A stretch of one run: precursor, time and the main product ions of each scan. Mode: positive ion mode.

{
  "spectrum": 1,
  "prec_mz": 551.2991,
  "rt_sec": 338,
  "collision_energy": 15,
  "data": [[102.056, 19], [110.073, 52], [129.099, 29], [129.104, 100], [146.063, 66], [155.077, 19], [174.058, 68], [199.109, 30], [226.119, 20], [240.132, 32], [257.196, 21], [303.100, 52], [355.195, 23], [357.199, 29], [374.135, 36], [443.216, 30], [464.774, 18], [467.217, 24], [504.727, 22], [531.304, 27], [543.742, 47], [551.297, 34]]
}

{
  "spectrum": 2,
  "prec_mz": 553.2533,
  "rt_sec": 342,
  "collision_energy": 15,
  "data": [[120.081, 36], [129.102, 36], [136.060, 32], [153.069, 33], [229.072, 39], [309.122, 38], [328.172, 33], [366.170, 32], [469.976, 45], [484.764, 38], [488.252, 50], [489.920, 30], [492.901, 41], [495.233, 83], [500.248, 40], [509.233, 44], [511.750, 32], [515.468, 51], [520.738, 36], [543.551, 45], [543.736, 100], [544.238, 45]]
}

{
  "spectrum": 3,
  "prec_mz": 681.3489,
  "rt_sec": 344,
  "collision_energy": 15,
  "data": [[140.068, 60], [372.662, 45], [475.737, 49], [559.662, 45], [565.303, 53], [577.324, 67], [595.210, 79], [629.578, 45], [640.332, 45], [642.109, 59], [643.940, 100], [646.029, 88], [647.249, 48], [654.609, 55], [655.336, 53], [660.274, 45], [668.744, 48], [672.267, 47], [675.013, 47], [675.956, 57], [676.017, 47], [681.347, 48]]
}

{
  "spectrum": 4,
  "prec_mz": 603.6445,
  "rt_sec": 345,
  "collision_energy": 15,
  "data": [[113.072, 66], [129.100, 100], [136.063, 77], [181.063, 60], [226.116, 60], [230.091, 53], [235.118, 63], [403.990, 57], [407.200, 55], [418.194, 51], [483.296, 53], [485.154, 66], [485.539, 49], [545.167, 50], [545.212, 53], [551.956, 68], [552.296, 48], [553.279, 64], [584.269, 92], [584.934, 54], [597.079, 60], [600.952, 48]]
}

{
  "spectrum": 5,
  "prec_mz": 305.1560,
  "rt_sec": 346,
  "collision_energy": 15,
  "data": [[119.063, 1], [159.091, 1], [167.052, 1], [200.117, 1], [305.156, 100]]
}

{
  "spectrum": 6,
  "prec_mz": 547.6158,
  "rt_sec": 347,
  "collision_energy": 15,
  "data": [[110.073, 78], [126.839, 61], [129.101, 100], [136.063, 91], [141.101, 58], [211.970, 59], [241.129, 56], [284.149, 52], [391.096, 55], [425.945, 45], [446.929, 69], [448.275, 56], [450.736, 57], [461.724, 68], [477.486, 52], [478.231, 60], [483.717, 48], [487.717, 56], [496.248, 96], [522.283, 67], [529.228, 78], [545.660, 50]]
}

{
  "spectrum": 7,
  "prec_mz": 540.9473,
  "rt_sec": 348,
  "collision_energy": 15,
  "data": [[115.086, 45], [120.082, 41], [129.102, 100], [136.061, 76], [141.104, 62], [155.120, 61], [167.082, 47], [226.150, 57], [253.114, 38], [260.977, 38], [303.127, 39], [307.779, 38], [341.180, 60], [392.921, 73], [427.692, 39], [443.225, 42], [453.714, 39], [476.163, 42], [494.784, 63], [534.799, 77], [537.790, 42], [540.950, 44]]
}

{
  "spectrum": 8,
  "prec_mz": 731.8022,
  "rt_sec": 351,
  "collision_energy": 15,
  "data": [[118.918, 10], [450.223, 16], [570.236, 10], [639.757, 10], [674.777, 9], [687.801, 11], [688.334, 13], [689.300, 12], [699.354, 11], [704.313, 10], [716.615, 10], [717.168, 11], [718.053, 11], [719.364, 9], [719.842, 11], [721.267, 9], [723.288, 26], [723.741, 12], [724.293, 28], [724.794, 9], [728.617, 10], [731.802, 100]]
}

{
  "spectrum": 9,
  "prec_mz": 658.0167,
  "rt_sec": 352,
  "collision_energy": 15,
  "data": [[110.073, 42], [130.051, 20], [195.113, 19], [275.124, 19], [414.255, 19], [418.919, 20], [505.163, 20], [511.323, 23], [512.326, 18], [539.888, 19], [543.186, 22], [555.206, 20], [586.006, 80], [607.298, 27], [609.257, 21], [620.911, 20], [622.811, 27], [629.245, 18], [637.310, 25], [649.258, 29], [654.651, 20], [658.016, 100]]
}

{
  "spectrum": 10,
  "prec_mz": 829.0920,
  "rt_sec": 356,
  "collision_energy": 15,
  "data": [[129.103, 8], [250.095, 4], [258.112, 4], [279.081, 5], [440.061, 4], [461.082, 8], [483.064, 100], [484.065, 15], [484.076, 9], [557.655, 3], [585.810, 4], [657.059, 3], [658.831, 7], [676.981, 5], [790.396, 4], [790.673, 6], [792.947, 4], [812.052, 4], [818.914, 4], [823.421, 4], [824.754, 4], [829.096, 45]]
}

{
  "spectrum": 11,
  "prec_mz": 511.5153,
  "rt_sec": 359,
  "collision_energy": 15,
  "data": [[102.964, 71], [120.079, 56], [137.167, 100], [139.087, 67], [199.070, 61], [201.066, 67], [203.108, 56], [214.147, 57], [301.059, 64], [352.156, 78], [360.090, 65], [363.964, 66], [381.131, 64], [399.228, 61], [420.864, 60], [451.448, 59], [469.666, 64], [471.068, 59], [479.503, 90], [483.435, 57], [484.753, 71], [489.926, 70]]
}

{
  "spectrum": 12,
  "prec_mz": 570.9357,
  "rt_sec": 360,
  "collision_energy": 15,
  "data": [[120.083, 61], [129.101, 100], [136.063, 46], [183.126, 47], [226.124, 43], [314.735, 47], [335.161, 43], [370.194, 44], [390.183, 51], [421.745, 47], [433.257, 41], [440.193, 52], [496.252, 39], [505.403, 42], [531.937, 73], [544.103, 45], [550.238, 44], [550.267, 49], [556.302, 37], [564.287, 76], [567.210, 37], [570.944, 71]]
}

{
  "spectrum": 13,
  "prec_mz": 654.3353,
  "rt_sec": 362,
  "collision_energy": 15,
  "data": [[129.101, 27], [167.081, 14], [195.077, 14], [212.101, 18], [240.133, 37], [264.096, 13], [397.212, 15], [514.769, 14], [524.584, 18], [597.777, 15], [604.946, 14], [619.013, 21], [622.556, 20], [624.807, 15], [635.835, 18], [640.599, 14], [644.801, 14], [647.492, 14], [649.316, 21], [650.081, 14], [650.578, 18], [654.344, 100]]
}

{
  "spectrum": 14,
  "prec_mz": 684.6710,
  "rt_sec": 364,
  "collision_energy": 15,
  "data": [[110.073, 66], [126.057, 40], [129.102, 61], [208.107, 80], [250.114, 31], [250.120, 80], [511.312, 34], [511.321, 50], [541.608, 41], [585.991, 32], [602.817, 31], [626.673, 34], [646.003, 69], [646.021, 49], [646.346, 100], [646.670, 46], [646.685, 36], [647.009, 51], [647.348, 39], [652.345, 34], [684.662, 42], [684.679, 98]]
}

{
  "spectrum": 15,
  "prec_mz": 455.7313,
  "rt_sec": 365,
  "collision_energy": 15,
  "data": [[129.102, 53], [136.063, 89], [145.076, 48], [148.073, 52], [150.104, 50], [152.012, 49], [189.032, 66], [245.081, 100], [246.071, 59], [247.878, 52], [248.237, 64], [254.849, 53], [271.113, 81], [272.129, 54], [273.153, 62], [286.078, 65], [296.190, 54], [308.779, 53], [388.714, 74], [412.215, 49], [433.168, 94], [437.079, 63]]
}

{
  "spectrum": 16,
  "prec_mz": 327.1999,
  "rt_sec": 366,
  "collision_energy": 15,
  "data": [[128.000, 43], [137.998, 46], [140.080, 40], [140.109, 40], [148.121, 87], [150.013, 44], [156.889, 38], [166.053, 42], [168.104, 57], [169.083, 37], [173.128, 75], [183.147, 40], [188.816, 49], [197.993, 62], [207.095, 49], [224.207, 43], [227.877, 100], [229.868, 44], [233.796, 48], [279.870, 45], [280.995, 44], [285.150, 44]]
}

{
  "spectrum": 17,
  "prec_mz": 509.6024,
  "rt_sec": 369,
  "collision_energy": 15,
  "data": [[127.088, 31], [129.103, 83], [136.060, 100], [136.074, 35], [138.062, 31], [145.095, 28], [145.104, 34], [180.115, 29], [186.020, 34], [209.088, 35], [218.147, 32], [251.151, 50], [262.039, 30], [292.151, 42], [353.032, 27], [363.079, 31], [398.142, 28], [473.237, 31], [474.272, 44], [474.739, 31], [495.764, 41], [499.687, 50]]
}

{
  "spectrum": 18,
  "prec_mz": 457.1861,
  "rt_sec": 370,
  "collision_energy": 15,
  "data": [[110.069, 16], [115.058, 17], [115.085, 27], [139.085, 17], [172.085, 31], [186.102, 18], [198.064, 28], [198.101, 29], [210.102, 16], [215.087, 22], [225.121, 19], [243.087, 100], [341.122, 24], [359.124, 15], [359.138, 59], [360.136, 20], [396.096, 20], [396.791, 24], [439.094, 55], [439.106, 36], [440.102, 16], [457.186, 42]]
}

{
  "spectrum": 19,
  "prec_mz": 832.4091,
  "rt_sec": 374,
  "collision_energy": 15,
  "data": [[360.203, 44], [470.548, 61], [496.111, 51], [579.564, 49], [614.788, 59], [628.727, 45], [692.324, 63], [726.670, 56], [732.340, 42], [741.897, 43], [745.839, 49], [755.981, 56], [759.661, 54], [790.649, 45], [809.335, 47], [811.322, 63], [812.667, 53], [814.342, 43], [824.342, 59], [827.083, 100], [829.058, 43], [829.996, 65]]
}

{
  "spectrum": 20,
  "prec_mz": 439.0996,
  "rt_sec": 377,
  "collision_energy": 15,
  "data": [[159.091, 27], [170.069, 13], [172.087, 41], [196.870, 20], [198.068, 20], [198.102, 23], [209.109, 20], [210.101, 14], [224.118, 17], [243.085, 24], [243.092, 11], [323.111, 16], [334.095, 23], [341.119, 40], [341.127, 14], [359.130, 11], [359.141, 13], [379.067, 11], [396.091, 34], [397.095, 18], [421.089, 25], [439.097, 100]]
}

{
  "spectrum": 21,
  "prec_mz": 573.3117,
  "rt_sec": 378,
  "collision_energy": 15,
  "data": [[136.076, 51], [141.103, 37], [159.092, 40], [166.993, 42], [221.100, 39], [272.173, 40], [282.161, 41], [312.373, 57], [403.209, 44], [433.695, 39], [436.302, 44], [448.896, 62], [461.250, 43], [461.259, 54], [467.547, 40], [479.658, 51], [494.206, 55], [498.032, 100], [519.270, 58], [533.321, 40], [558.276, 43], [573.312, 93]]
}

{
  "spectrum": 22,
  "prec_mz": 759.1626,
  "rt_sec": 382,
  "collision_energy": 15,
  "data": [[101.073, 63], [129.102, 87], [209.090, 73], [217.078, 100], [223.110, 77], [238.121, 82], [266.148, 66], [272.223, 63], [408.216, 71], [560.963, 70], [590.899, 56], [674.832, 68], [687.391, 70], [708.377, 57], [709.896, 66], [711.044, 82], [712.116, 56], [717.890, 80], [725.417, 55], [736.327, 57], [752.169, 90], [752.365, 59]]
}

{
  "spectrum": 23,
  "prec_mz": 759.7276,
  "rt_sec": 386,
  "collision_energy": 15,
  "data": [[129.103, 84], [173.090, 35], [209.092, 35], [240.135, 51], [283.139, 100], [510.776, 40], [579.812, 76], [584.980, 41], [585.737, 33], [603.524, 34], [666.284, 37], [689.325, 41], [699.301, 39], [707.386, 34], [708.885, 44], [717.897, 35], [735.984, 35], [740.367, 43], [745.575, 39], [749.825, 37], [752.065, 50], [754.362, 59]]
}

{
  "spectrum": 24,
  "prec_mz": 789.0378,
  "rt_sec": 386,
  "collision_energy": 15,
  "data": [[462.279, 16], [492.291, 17], [677.662, 18], [715.330, 22], [715.347, 46], [727.337, 67], [727.355, 17], [728.356, 16], [745.353, 100], [746.347, 20], [764.865, 25], [771.361, 19], [779.031, 62], [779.046, 27], [779.359, 60], [779.377, 63], [779.695, 46], [779.710, 36], [779.740, 15], [780.053, 37], [789.029, 67], [789.044, 90]]
}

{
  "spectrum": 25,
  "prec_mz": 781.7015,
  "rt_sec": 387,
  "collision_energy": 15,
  "data": [[136.063, 31], [138.055, 21], [270.146, 23], [454.091, 22], [691.965, 20], [694.854, 20], [704.117, 20], [740.635, 34], [762.366, 35], [763.169, 23], [763.889, 21], [766.033, 58], [766.359, 23], [770.360, 30], [771.821, 20], [772.381, 38], [772.848, 21], [774.340, 20], [776.032, 29], [776.050, 23], [776.377, 83], [781.702, 100]]
}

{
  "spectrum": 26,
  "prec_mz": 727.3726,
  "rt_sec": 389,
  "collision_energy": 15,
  "data": [[101.070, 14], [110.071, 13], [141.103, 30], [169.100, 17], [183.147, 16], [186.122, 14], [195.114, 11], [297.156, 25], [479.219, 14], [517.276, 12], [519.252, 13], [596.317, 12], [655.348, 100], [655.678, 47], [655.691, 48], [656.005, 20], [656.019, 28], [656.034, 28], [656.358, 13], [678.321, 11], [690.269, 14], [727.377, 38]]
}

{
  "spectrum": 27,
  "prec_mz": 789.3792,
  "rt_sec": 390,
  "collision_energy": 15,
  "data": [[129.103, 8], [242.088, 8], [438.715, 8], [479.253, 8], [605.538, 9], [706.010, 9], [710.316, 7], [724.273, 8], [727.340, 18], [737.028, 7], [745.360, 20], [763.812, 7], [774.273, 25], [778.312, 7], [779.026, 23], [779.043, 15], [779.363, 39], [779.380, 16], [779.687, 8], [779.702, 32], [783.643, 10], [789.380, 100]]
}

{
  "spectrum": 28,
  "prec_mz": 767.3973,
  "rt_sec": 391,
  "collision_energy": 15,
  "data": [[110.072, 9], [141.103, 8], [477.051, 8], [519.624, 8], [586.584, 9], [632.218, 8], [640.569, 8], [672.262, 23], [677.347, 8], [690.776, 9], [709.350, 8], [712.056, 14], [718.302, 8], [718.801, 8], [739.369, 14], [741.351, 15], [744.762, 8], [747.995, 13], [751.888, 8], [761.070, 12], [761.357, 8], [767.391, 100]]
}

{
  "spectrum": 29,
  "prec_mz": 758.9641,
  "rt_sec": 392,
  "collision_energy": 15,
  "data": [[117.117, 55], [129.102, 82], [169.102, 69], [173.088, 100], [195.110, 54], [227.062, 58], [240.134, 72], [284.125, 60], [493.237, 54], [538.210, 81], [645.311, 49], [682.359, 51], [697.847, 54], [700.407, 61], [708.345, 72], [708.369, 78], [708.879, 66], [714.788, 71], [721.675, 63], [740.536, 92], [752.880, 74], [757.325, 58]]
}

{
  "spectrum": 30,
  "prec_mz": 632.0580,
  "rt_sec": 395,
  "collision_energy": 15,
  "data": [[110.070, 74], [136.076, 74], [147.116, 60], [186.086, 93], [193.095, 98], [308.157, 59], [463.239, 89], [465.267, 78], [515.273, 67], [558.290, 70], [567.227, 100], [571.656, 91], [573.065, 66], [584.284, 75], [594.258, 69], [603.065, 77], [603.311, 95], [603.334, 79], [605.289, 72], [615.308, 71], [620.314, 68], [626.292, 61]]
}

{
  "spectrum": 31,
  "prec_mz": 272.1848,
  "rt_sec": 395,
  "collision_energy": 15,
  "data": [[114.959, 58], [121.088, 73], [150.079, 54], [150.090, 47], [150.914, 66], [158.082, 51], [159.012, 64], [159.032, 63], [161.056, 53], [166.103, 49], [172.843, 49], [172.861, 100], [179.050, 44], [179.088, 61], [182.996, 56], [204.061, 49], [204.821, 54], [206.049, 69], [214.855, 75], [228.079, 53], [231.962, 47], [251.108, 53]]
}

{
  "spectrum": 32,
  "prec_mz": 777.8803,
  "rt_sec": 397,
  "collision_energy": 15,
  "data": [[245.074, 78], [288.115, 94], [316.116, 91], [368.715, 85], [402.388, 57], [454.198, 68], [602.314, 66], [640.670, 52], [650.973, 76], [664.279, 69], [677.092, 54], [705.977, 59], [735.672, 80], [740.336, 54], [753.288, 52], [757.324, 58], [757.921, 96], [769.339, 71], [771.318, 58], [774.359, 56], [776.042, 66], [777.882, 100]]
}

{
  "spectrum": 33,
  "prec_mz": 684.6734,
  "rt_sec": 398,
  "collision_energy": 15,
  "data": [[129.102, 62], [169.097, 40], [208.107, 40], [284.122, 38], [561.015, 32], [584.306, 37], [585.994, 34], [586.325, 36], [586.656, 32], [621.275, 39], [626.325, 34], [631.449, 55], [646.014, 44], [646.341, 100], [646.356, 58], [646.679, 77], [652.017, 31], [667.731, 40], [670.340, 51], [675.132, 43], [684.664, 59], [684.676, 77]]
}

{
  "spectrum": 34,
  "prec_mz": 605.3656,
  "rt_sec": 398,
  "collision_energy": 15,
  "data": [[117.073, 17], [120.077, 17], [129.103, 100], [183.148, 29], [183.155, 18], [191.132, 29], [237.136, 25], [250.118, 21], [326.169, 24], [342.650, 23], [497.300, 17], [525.314, 21], [539.337, 18], [539.846, 19], [547.914, 17], [548.302, 25], [564.653, 20], [570.605, 23], [596.845, 21], [602.323, 17], [602.578, 22], [605.361, 44]]
}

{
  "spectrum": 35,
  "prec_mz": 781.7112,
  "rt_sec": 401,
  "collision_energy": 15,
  "data": [[159.997, 7], [365.116, 7], [400.711, 7], [424.074, 8], [632.949, 7], [669.344, 7], [712.374, 8], [717.282, 6], [744.794, 7], [745.380, 7], [746.963, 9], [749.819, 7], [754.111, 8], [762.354, 9], [765.369, 6], [765.929, 7], [767.714, 8], [771.718, 6], [775.717, 11], [776.036, 7], [776.361, 12], [781.711, 100]]
}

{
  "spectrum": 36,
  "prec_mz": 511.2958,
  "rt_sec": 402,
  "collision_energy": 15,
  "data": [[112.087, 15], [115.089, 14], [120.077, 20], [129.101, 18], [136.073, 17], [143.092, 14], [144.125, 19], [175.119, 23], [187.114, 20], [232.073, 13], [249.021, 14], [254.157, 15], [299.162, 17], [343.186, 15], [356.697, 17], [359.714, 13], [388.900, 25], [414.246, 16], [417.751, 17], [423.740, 20], [495.581, 18], [511.296, 100]]
}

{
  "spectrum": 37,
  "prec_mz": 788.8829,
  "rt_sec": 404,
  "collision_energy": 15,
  "data": [[126.096, 23], [129.102, 34], [136.063, 46], [348.068, 18], [441.105, 42], [445.120, 16], [448.155, 15], [655.733, 22], [710.998, 15], [742.364, 17], [752.328, 22], [760.633, 17], [764.815, 14], [779.031, 19], [779.362, 17], [779.372, 40], [779.705, 76], [780.036, 24], [780.360, 17], [786.629, 18], [788.881, 100], [788.891, 47]]
}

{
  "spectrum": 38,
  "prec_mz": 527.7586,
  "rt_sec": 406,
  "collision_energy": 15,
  "data": [[102.056, 46], [110.072, 100], [120.082, 30], [129.065, 44], [129.104, 31], [136.061, 51], [140.073, 48], [211.037, 50], [225.118, 36], [283.180, 38], [312.050, 39], [343.145, 33], [431.249, 30], [440.899, 31], [461.712, 75], [490.216, 54], [490.723, 30], [501.269, 42], [503.242, 36], [510.871, 49], [512.245, 41], [527.760, 58]]
}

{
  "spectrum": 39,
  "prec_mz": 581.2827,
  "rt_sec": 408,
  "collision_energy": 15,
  "data": [[110.073, 67], [113.070, 35], [139.085, 38], [195.076, 57], [199.070, 42], [222.122, 35], [232.012, 44], [350.713, 35], [456.246, 36], [484.250, 35], [521.260, 39], [525.093, 100], [531.241, 56], [534.022, 72], [535.261, 42], [538.053, 41], [540.750, 37], [545.298, 46], [547.260, 35], [554.542, 39], [564.256, 35], [567.307, 56]]
}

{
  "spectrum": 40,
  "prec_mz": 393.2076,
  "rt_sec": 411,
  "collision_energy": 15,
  "data": [[110.071, 1], [120.081, 1], [137.064, 1], [185.101, 1], [218.104, 1], [223.069, 1], [248.832, 1], [281.036, 1], [324.141, 1], [340.882, 1], [349.184, 1], [371.244, 1], [393.208, 100]]
}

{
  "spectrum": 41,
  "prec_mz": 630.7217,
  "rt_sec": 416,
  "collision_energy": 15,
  "data": [[112.086, 93], [133.061, 100], [159.111, 62], [169.131, 80], [311.154, 60], [334.186, 60], [407.237, 60], [433.247, 79], [506.289, 60], [539.982, 57], [548.097, 55], [567.303, 54], [586.747, 56], [592.707, 88], [614.297, 58], [614.533, 66], [619.333, 61], [626.310, 54], [627.334, 94], [627.916, 77], [628.309, 60], [630.722, 68]]
}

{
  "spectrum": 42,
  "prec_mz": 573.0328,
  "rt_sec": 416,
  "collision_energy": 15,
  "data": [[110.072, 36], [113.071, 41], [115.087, 68], [129.103, 58], [169.097, 46], [172.074, 46], [210.122, 41], [213.088, 36], [264.135, 37], [341.195, 40], [404.222, 40], [461.212, 42], [468.005, 37], [500.014, 70], [511.509, 38], [511.767, 100], [514.728, 39], [517.925, 40], [531.225, 56], [541.781, 75], [557.795, 71], [573.035, 98]]
}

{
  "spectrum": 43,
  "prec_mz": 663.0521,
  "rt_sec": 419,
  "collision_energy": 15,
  "data": [[110.071, 56], [120.083, 46], [129.101, 50], [139.086, 37], [155.083, 34], [226.118, 34], [269.037, 42], [304.141, 40], [437.151, 60], [585.723, 39], [626.910, 50], [627.941, 34], [633.327, 46], [641.524, 35], [641.916, 52], [646.136, 36], [648.924, 41], [651.088, 39], [651.328, 33], [658.839, 62], [658.935, 100], [659.147, 80]]
}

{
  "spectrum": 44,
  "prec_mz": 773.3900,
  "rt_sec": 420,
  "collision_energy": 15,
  "data": [[129.102, 79], [460.246, 23], [527.779, 26], [574.707, 24], [658.251, 19], [692.978, 23], [706.282, 20], [721.385, 23], [727.196, 31], [727.209, 21], [732.294, 23], [734.092, 23], [736.938, 23], [749.129, 22], [752.783, 20], [764.671, 22], [764.758, 20], [766.974, 27], [767.276, 33], [767.867, 22], [770.566, 34], [773.385, 100]]
}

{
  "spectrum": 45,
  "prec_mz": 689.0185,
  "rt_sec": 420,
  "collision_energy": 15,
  "data": [[110.071, 100], [120.081, 41], [129.101, 39], [186.125, 63], [195.113, 40], [476.707, 43], [498.281, 63], [551.153, 43], [562.191, 48], [583.912, 47], [618.299, 48], [655.978, 43], [658.826, 58], [662.113, 53], [667.887, 47], [672.064, 52], [678.308, 55], [679.755, 39], [680.078, 71], [682.782, 46], [684.857, 45], [689.018, 90]]
}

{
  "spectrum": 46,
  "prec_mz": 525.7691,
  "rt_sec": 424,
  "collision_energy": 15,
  "data": [[110.072, 100], [110.077, 42], [119.048, 41], [120.080, 88], [126.054, 44], [129.103, 94], [136.062, 75], [136.077, 49], [169.137, 33], [183.008, 36], [183.115, 39], [185.093, 45], [218.105, 41], [252.169, 40], [343.092, 34], [351.115, 39], [405.908, 36], [409.717, 61], [431.259, 37], [460.675, 34], [496.221, 41], [520.259, 33]]
}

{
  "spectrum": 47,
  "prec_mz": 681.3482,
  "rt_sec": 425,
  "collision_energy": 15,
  "data": [[110.071, 59], [129.101, 75], [136.076, 69], [175.121, 62], [195.083, 55], [226.116, 63], [237.134, 54], [376.179, 44], [414.207, 38], [513.154, 40], [563.809, 48], [605.879, 53], [608.243, 39], [618.114, 100], [638.331, 51], [644.349, 41], [646.565, 47], [647.104, 43], [648.397, 39], [652.070, 50], [662.410, 45], [672.791, 40]]
}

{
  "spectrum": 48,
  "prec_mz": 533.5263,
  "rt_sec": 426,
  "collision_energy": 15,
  "data": [[110.072, 100], [120.083, 65], [127.086, 47], [129.102, 59], [136.076, 55], [183.115, 38], [196.067, 45], [239.781, 43], [240.135, 41], [337.123, 45], [356.161, 51], [358.167, 53], [382.296, 43], [395.713, 41], [397.201, 48], [413.704, 43], [415.230, 44], [465.571, 48], [493.192, 38], [504.245, 46], [520.007, 43], [529.284, 88]]
}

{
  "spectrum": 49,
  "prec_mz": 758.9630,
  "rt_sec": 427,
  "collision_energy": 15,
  "data": [[129.102, 52], [141.104, 28], [155.082, 23], [159.078, 28], [169.099, 34], [187.069, 38], [227.064, 100], [245.075, 32], [284.125, 25], [284.162, 23], [288.116, 31], [316.112, 49], [387.149, 27], [586.302, 27], [652.714, 24], [669.890, 23], [700.337, 32], [735.566, 48], [736.235, 23], [747.354, 22], [748.327, 23], [752.910, 30]]
}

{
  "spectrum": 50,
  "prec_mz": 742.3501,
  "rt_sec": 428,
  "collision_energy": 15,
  "data": [[129.102, 22], [130.067, 20], [167.079, 21], [238.119, 19], [243.097, 22], [513.585, 19], [518.267, 18], [545.605, 19], [578.248, 20], [633.312, 19], [637.319, 36], [661.651, 26], [677.798, 29], [695.306, 18], [697.334, 19], [715.300, 20], [717.309, 24], [726.613, 27], [729.665, 21], [733.379, 25], [738.531, 25], [742.352, 100]]
}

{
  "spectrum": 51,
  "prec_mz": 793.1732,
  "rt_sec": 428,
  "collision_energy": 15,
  "data": [[129.066, 42], [129.102, 77], [240.099, 42], [245.079, 43], [316.112, 57], [601.565, 44], [620.535, 51], [690.385, 44], [704.078, 46], [709.519, 44], [712.312, 44], [718.288, 43], [727.376, 61], [737.319, 79], [771.795, 62], [775.682, 100], [777.339, 42], [777.997, 52], [782.678, 53], [782.761, 57], [787.637, 43], [789.962, 62]]
}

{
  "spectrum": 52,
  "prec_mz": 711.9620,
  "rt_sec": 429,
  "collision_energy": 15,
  "data": [[110.071, 74], [129.066, 74], [129.101, 76], [482.253, 63], [579.911, 65], [599.931, 60], [624.305, 61], [628.516, 59], [636.832, 75], [639.845, 97], [659.541, 67], [659.575, 100], [660.328, 62], [660.793, 81], [669.848, 60], [675.691, 61], [676.820, 100], [679.862, 70], [704.826, 72], [706.659, 72], [707.659, 65], [709.841, 81]]
}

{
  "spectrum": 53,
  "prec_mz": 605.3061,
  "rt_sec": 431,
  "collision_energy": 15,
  "data": [[115.088, 11], [120.080, 25], [129.101, 20], [155.049, 8], [349.181, 8], [388.163, 8], [501.202, 10], [514.669, 12], [527.450, 12], [548.285, 26], [553.243, 10], [576.247, 9], [585.575, 10], [588.263, 10], [590.140, 9], [596.790, 43], [596.805, 32], [597.288, 23], [597.300, 28], [597.793, 13], [605.299, 72], [605.313, 100]]
}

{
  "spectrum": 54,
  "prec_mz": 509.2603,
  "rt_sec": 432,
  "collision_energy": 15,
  "data": [[110.073, 64], [120.080, 100], [129.104, 91], [136.061, 66], [146.063, 42], [169.097, 44], [197.128, 61], [251.104, 46], [308.173, 54], [319.179, 44], [324.188, 51], [336.126, 46], [348.216, 46], [354.737, 43], [386.851, 55], [400.200, 38], [405.470, 72], [422.265, 43], [456.241, 61], [471.136, 48], [481.342, 43], [483.284, 38]]
}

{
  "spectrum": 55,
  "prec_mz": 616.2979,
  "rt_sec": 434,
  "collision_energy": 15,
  "data": [[110.071, 36], [120.082, 41], [129.100, 51], [384.190, 22], [385.129, 27], [455.231, 25], [473.208, 24], [501.217, 22], [509.248, 31], [513.280, 31], [519.260, 40], [528.090, 26], [536.756, 30], [551.731, 24], [553.998, 31], [570.983, 25], [585.251, 33], [586.527, 24], [587.727, 28], [593.768, 27], [594.277, 49], [616.295, 100]]
}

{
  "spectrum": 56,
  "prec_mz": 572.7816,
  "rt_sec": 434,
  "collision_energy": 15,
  "data": [[129.103, 100], [136.077, 53], [141.100, 43], [171.114, 80], [173.129, 43], [208.132, 43], [217.136, 45], [252.141, 48], [398.205, 50], [402.139, 55], [409.221, 43], [418.411, 67], [432.226, 46], [442.752, 49], [455.779, 43], [459.735, 48], [507.254, 58], [511.765, 64], [512.496, 56], [536.203, 46], [543.277, 46], [553.738, 43]]
}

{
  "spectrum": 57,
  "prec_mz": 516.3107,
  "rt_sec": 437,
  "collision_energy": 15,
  "data": [[103.053, 7], [110.072, 33], [112.087, 5], [120.081, 49], [121.085, 6], [129.103, 14], [148.086, 6], [164.120, 6], [173.128, 7], [175.119, 19], [191.117, 9], [197.131, 6], [199.107, 8], [237.131, 6], [249.098, 6], [257.154, 6], [257.163, 12], [399.234, 13], [417.243, 62], [418.238, 6], [418.247, 14], [516.312, 100]]
}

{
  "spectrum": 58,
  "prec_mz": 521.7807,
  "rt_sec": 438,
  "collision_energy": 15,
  "data": [[110.073, 86], [129.102, 83], [136.062, 100], [136.077, 53], [216.106, 35], [218.170, 30], [226.154, 26], [247.123, 36], [325.202, 33], [359.207, 33], [371.728, 36], [381.200, 33], [389.218, 34], [423.200, 76], [445.212, 32], [454.262, 31], [465.742, 35], [474.162, 36], [487.027, 61], [500.791, 31], [501.612, 27], [511.940, 30]]
}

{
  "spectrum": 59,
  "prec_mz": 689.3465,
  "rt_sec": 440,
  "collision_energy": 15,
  "data": [[110.072, 82], [120.080, 50], [129.101, 100], [153.103, 38], [181.098, 38], [323.166, 39], [433.195, 33], [587.239, 31], [598.307, 39], [615.782, 35], [634.300, 38], [638.775, 40], [647.121, 38], [651.832, 53], [658.594, 44], [658.784, 39], [661.229, 54], [673.839, 33], [675.689, 36], [677.988, 49], [682.935, 40], [686.484, 35]]
}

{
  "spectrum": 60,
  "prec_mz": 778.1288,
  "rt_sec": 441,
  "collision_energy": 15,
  "data": [[120.080, 60], [129.101, 90], [552.722, 51], [615.353, 53], [627.260, 51], [659.060, 83], [662.775, 49], [671.155, 64], [702.079, 49], [716.402, 88], [718.717, 49], [720.728, 53], [720.999, 62], [722.354, 60], [728.942, 50], [737.633, 56], [745.126, 67], [748.373, 49], [749.001, 66], [766.677, 100], [768.482, 67], [773.907, 58]]
}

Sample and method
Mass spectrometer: Waters SYNAPT G2-S
